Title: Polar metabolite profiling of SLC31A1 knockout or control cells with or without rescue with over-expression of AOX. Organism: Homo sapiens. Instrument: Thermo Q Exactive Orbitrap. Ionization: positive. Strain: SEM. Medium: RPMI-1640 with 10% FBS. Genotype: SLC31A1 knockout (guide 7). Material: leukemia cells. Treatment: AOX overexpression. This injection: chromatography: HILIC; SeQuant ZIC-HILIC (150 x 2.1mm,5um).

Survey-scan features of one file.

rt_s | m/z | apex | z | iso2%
405 | 630.045 | 5.3e4 | - | -
405 | 455.031 | 4.7e4 | - | -
405 | 237.170 | 4.2e4 | - | -
407 | 206.077 | 2.0e5 | - | -
407 | 224.039 | 1.7e5 | - | -
407 | 513.085 | 1.2e5 | - | -
407 | 349.140 | 1.1e5 | - | -
407 | 440.941 | 8.1e4 | - | -
407 | 353.097 | 5.0e4 | - | -
407 | 224.088 | 4.6e4 | - | -
407 | 235.100 | 4.6e4 | - | -
407 | 311.037 | 4.6e4 | - | -
407 | 854.879 | 4.1e4 | - | -
408 | 129.102 | 3.1e5 | - | -
408 | 299.084 | 1.4e5 | - | -
408 | 121.063 | 1.2e5 | - | -
408 | 120.031 | 9.2e4 | - | -
408 | 120.101 | 7.9e4 | - | -
408 | 167.048 | 7.4e4 | - | -
408 | 396.160 | 5.8e4 | - | -
410 | 120.061 | 2.6e5 | - | -
410 | 181.029 | 1.6e5 | - | -
410 | 167.154 | 1.2e5 | - | -
410 | 295.053 | 1.1e5 | - | -
410 | 276.107 | 1.0e5 | - | -
410 | 120.030 | 9.3e4 | - | -
410 | 384.119 | 8.3e4 | - | -
410 | 457.303 | 5.6e4 | - | -
410 | 329.086 | 4.6e4 | - | -
411 | 272.088 | 3.0e5 | - | -
411 | 248.094 | 2.7e5 | - | -
411 | 317.086 | 1.7e5 | - | -
411 | 216.098 | 1.7e5 | - | -
411 | 138.055 | 1.5e5 | - | -
411 | 277.055 | 9.1e4 | - | -
411 | 183.062 | 8.9e4 | - | -
411 | 510.145 | 8.8e4 | - | -
411 | 299.075 | 7.8e4 | - | -
411 | 368.107 | 7.5e4 | - | -
411 | 162.009 | 6.0e4 | - | -
